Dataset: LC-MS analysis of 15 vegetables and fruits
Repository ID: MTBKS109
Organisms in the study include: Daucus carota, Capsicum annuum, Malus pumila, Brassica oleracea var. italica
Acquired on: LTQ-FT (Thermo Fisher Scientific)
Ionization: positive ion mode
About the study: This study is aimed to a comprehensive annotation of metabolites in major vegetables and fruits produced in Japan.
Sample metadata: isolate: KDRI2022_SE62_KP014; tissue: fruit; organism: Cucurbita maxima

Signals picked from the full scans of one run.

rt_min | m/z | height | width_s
84.15 | 454.212 | 1.3e4 | 26
84.15 | 481.252 | 1.2e4 | 21
84.15 | 476.274 | 1.1e4 | 38
84.15 | 518.327 | 6.2e3 | 98
84.21 | 613.696 | 1.3e4 | 27
84.21 | 454.410 | 6.4e3 | 21
84.21 | 454.174 | 6.1e3 | 21
84.28 | 1048.577 | 2.3e4 | 28
84.35 | 423.274 | 6.7e3 | 28
84.55 | 577.277 | 3.5e4 | 39
84.55 | 612.314 | 1.8e4 | 39
84.60 | 335.258 | 1.6e4 | 43
84.60 | 617.269 | 7.2e3 | 23
84.60 | 542.316 | 4.0e3 | 51
84.73 | 375.256 | 3.3e3 | 57
84.73 | 468.289 | 3.2e3 | 17
84.73 | 694.497 | 3.1e3 | 30
84.81 | 357.245 | 5.5e3 | 155
84.81 | 390.303 | 5.1e3 | 135
84.88 | 522.284 | 1.3e4 | 40
84.88 | 843.093 | 1.1e4 | 17
84.88 | 339.289 | 1.1e4 | 30
84.88 | 839.168 | 4.4e3 | 30
84.93 | 613.687 | 1.0e4 | 55
84.93 | 747.086 | 9.5e3 | 41
84.93 | 381.243 | 9.0e3 | 77
84.93 | 550.323 | 3.5e3 | 38
84.93 | 313.237 | 3.4e3 | 122
84.98 | 622.376 | 4.6e3 | 24
85.05 | 397.218 | 4.8e3 | 81
85.05 | 339.236 | 3.4e3 | 90
85.10 | 962.246 | 6.8e3 | 20
85.10 | 846.072 | 4.0e3 | 38
85.15 | 748.637 | 8.7e3 | 24
85.15 | 285.224 | 5.1e3 | 69
85.15 | 435.253 | 3.9e3 | 66
85.15 | 464.277 | 2.9e3 | 21
85.22 | 450.270 | 4.1e3 | 60
85.22 | 324.242 | 3.2e3 | 65
85.28 | 475.297 | 1.2e4 | 122
85.28 | 690.403 | 4.2e3 | 27
85.28 | 664.460 | 3.7e3 | 50
85.34 | 394.298 | 5.6e3 | 154
85.34 | 847.058 | 4.5e3 | 37
85.40 | 436.254 | 4.0e3 | 114
85.50 | 848.500 | 1.0e4 | 30
85.50 | 399.254 | 4.5e3 | 77
85.50 | 478.299 | 3.5e3 | 15
85.55 | 423.274 | 1.4e4 | 29
85.55 | 280.264 | 3.9e3 | 45
85.55 | 426.290 | 3.1e3 | 90
85.60 | 372.274 | 6.9e3 | 45
85.64 | 415.229 | 3.9e3 | 50
85.64 | 685.203 | 3.2e3 | 23
85.71 | 204.087 | 5.6e3 | 152
85.77 | 749.416 | 3.3e3 | 25
85.84 | 323.240 | 1.1e4 | 179
85.84 | 967.413 | 7.4e3 | 59
85.89 | 673.218 | 1.6e4 | 136
85.89 | 612.261 | 1.0e4 | 19
85.89 | 570.248 | 8.8e3 | 23
85.89 | 839.151 | 5.4e3 | 48
85.89 | 1120.614 | 5.1e3 | 31
85.89 | 545.298 | 4.9e3 | 19
85.89 | 343.223 | 3.8e3 | 39
85.89 | 524.303 | 3.6e3 | 90
85.89 | 468.287 | 3.5e3 | 36
85.94 | 337.273 | 4.7e4 | 27
85.94 | 263.237 | 4.3e4 | 27
85.94 | 1050.695 | 3.6e4 | 19
85.94 | 548.379 | 2.9e4 | 23
85.94 | 587.390 | 1.8e4 | 27
85.94 | 1071.622 | 1.6e4 | 15
85.94 | 750.202 | 1.5e4 | 102
85.94 | 612.644 | 1.5e4 | 64
85.94 | 843.093 | 1.2e4 | 137
85.94 | 536.307 | 9.0e3 | 23
85.94 | 964.821 | 8.9e3 | 99
85.94 | 807.582 | 8.4e3 | 19
85.94 | 306.645 | 5.4e3 | 15
85.94 | 690.420 | 5.0e3 | 33
85.94 | 658.261 | 4.4e3 | 19
86.09 | 846.068 | 5.2e3 | 80
86.16 | 508.341 | 9.3e3 | 36
86.16 | 694.498 | 6.4e3 | 89
86.16 | 325.212 | 3.9e3 | 122
86.24 | 680.483 | 5.4e3 | 83
86.24 | 271.188 | 5.1e3 | 186
86.31 | 512.273 | 1.6e4 | 24
86.31 | 315.194 | 7.5e3 | 12
86.31 | 415.229 | 3.5e3 | 58
86.38 | 771.505 | 2.4e4 | 23
86.38 | 933.559 | 2.4e4 | 26
86.38 | 609.451 | 2.0e4 | 18
86.38 | 986.609 | 1.4e4 | 23
86.38 | 839.163 | 5.3e3 | 67
86.44 | 991.557 | 1.2e4 | 15
86.48 | 339.289 | 6.7e3 | 26
86.48 | 480.237 | 2.9e3 | 22
86.54 | 291.195 | 1.1e4 | 26
86.54 | 276.159 | 7.6e3 | 22
86.54 | 502.289 | 6.6e3 | 23
86.54 | 1122.361 | 4.1e3 | 52
86.54 | 518.265 | 3.2e3 | 26
86.67 | 343.226 | 6.1e3 | 23
86.67 | 736.416 | 4.6e3 | 35
86.75 | 468.279 | 3.0e3 | 40
86.75 | 492.309 | 3.0e3 | 26
86.87 | 684.205 | 6.1e3 | 64
86.87 | 484.276 | 3.9e3 | 37
86.91 | 311.221 | 3.8e3 | 88
86.96 | 355.228 | 3.8e3 | 187
86.96 | 645.590 | 3.6e3 | 13
86.96 | 424.279 | 3.4e3 | 21
87.00 | 255.232 | 7.1e3 | 37
87.00 | 625.449 | 3.3e3 | 18
87.00 | 840.554 | 3.3e3 | 23
87.09 | 293.211 | 1.0e4 | 38
87.09 | 962.239 | 7.3e3 | 38
87.09 | 967.417 | 7.2e3 | 36
87.09 | 670.707 | 4.5e3 | 19
87.09 | 538.331 | 3.3e3 | 26
87.13 | 612.265 | 7.3e3 | 30
87.13 | 295.227 | 5.9e3 | 38
87.17 | 1002.608 | 4.9e3 | 30
87.22 | 263.237 | 4.1e4 | 24
87.22 | 1050.695 | 4.0e4 | 17
87.22 | 548.379 | 3.0e4 | 24
87.22 | 337.273 | 2.9e4 | 24
87.22 | 587.390 | 1.9e4 | 24
87.22 | 759.427 | 1.4e4 | 21
87.22 | 536.307 | 6.7e3 | 21
87.22 | 544.297 | 6.5e3 | 19
87.22 | 571.257 | 5.7e3 | 21
87.22 | 245.226 | 5.4e3 | 23
87.27 | 499.326 | 3.8e4 | 24
87.27 | 754.474 | 1.6e4 | 24
87.27 | 614.739 | 1.5e4 | 71
87.27 | 612.644 | 1.4e4 | 81
87.27 | 1071.621 | 1.4e4 | 17
87.27 | 719.435 | 1.2e4 | 24
87.27 | 557.383 | 1.1e4 | 24
87.27 | 701.423 | 8.7e3 | 24
87.27 | 674.480 | 8.7e3 | 113
87.27 | 775.400 | 7.2e3 | 15
87.27 | 959.676 | 6.8e3 | 30
87.27 | 306.644 | 5.3e3 | 15
87.27 | 570.247 | 5.3e3 | 17
87.27 | 825.591 | 5.2e3 | 21
87.27 | 658.263 | 5.1e3 | 19
87.27 | 466.264 | 4.5e3 | 55
87.27 | 607.236 | 4.5e3 | 21
87.27 | 296.257 | 3.5e3 | 43
87.27 | 749.427 | 3.3e3 | 23
87.27 | 375.253 | 3.0e3 | 17
87.31 | 750.202 | 1.3e4 | 42
87.31 | 346.284 | 4.8e3 | 61
87.51 | 964.822 | 8.5e3 | 136
87.61 | 967.406 | 5.1e3 | 24
87.61 | 504.335 | 3.0e3 | 27
87.67 | 534.294 | 5.7e3 | 41
87.67 | 854.530 | 3.7e3 | 24
87.72 | 690.388 | 5.1e3 | 31
87.72 | 468.285 | 3.5e3 | 28
87.72 | 392.280 | 3.0e3 | 17
87.78 | 480.281 | 7.8e3 | 31
87.78 | 542.316 | 3.3e3 | 105
87.83 | 329.288 | 8.5e3 | 364
87.83 | 574.314 | 4.3e3 | 18
87.89 | 518.324 | 6.8e3 | 31
87.89 | 959.673 | 5.1e3 | 38
87.89 | 508.309 | 3.6e3 | 31
87.95 | 344.267 | 3.4e3 | 30
88.01 | 355.320 | 5.4e3 | 45
88.13 | 279.232 | 2.7e4 | 28
88.13 | 984.589 | 1.4e4 | 25
88.13 | 673.218 | 1.3e4 | 38
88.13 | 787.499 | 1.2e4 | 32
88.13 | 989.541 | 1.1e4 | 25
88.13 | 843.092 | 1.1e4 | 18
88.13 | 625.447 | 1.0e4 | 25
88.13 | 748.635 | 8.2e3 | 18
88.13 | 1005.514 | 5.4e3 | 18
88.13 | 424.253 | 3.2e3 | 45
88.19 | 681.487 | 3.5e3 | 58
88.19 | 494.290 | 3.4e3 | 24
88.19 | 854.530 | 3.4e3 | 24
88.24 | 949.557 | 8.6e3 | 25
88.24 | 521.339 | 4.1e3 | 50
88.30 | 595.287 | 3.7e4 | 48
88.30 | 577.277 | 3.1e4 | 48
88.30 | 612.312 | 8.6e3 | 48
88.30 | 390.303 | 4.5e3 | 52
88.30 | 344.314 | 3.5e3 | 25
88.36 | 584.489 | 4.1e3 | 14
88.42 | 680.478 | 6.3e3 | 240
88.42 | 1124.101 | 4.9e3 | 39
88.42 | 617.268 | 4.2e3 | 24
88.42 | 695.502 | 3.9e3 | 30
88.47 | 484.277 | 3.2e3 | 13
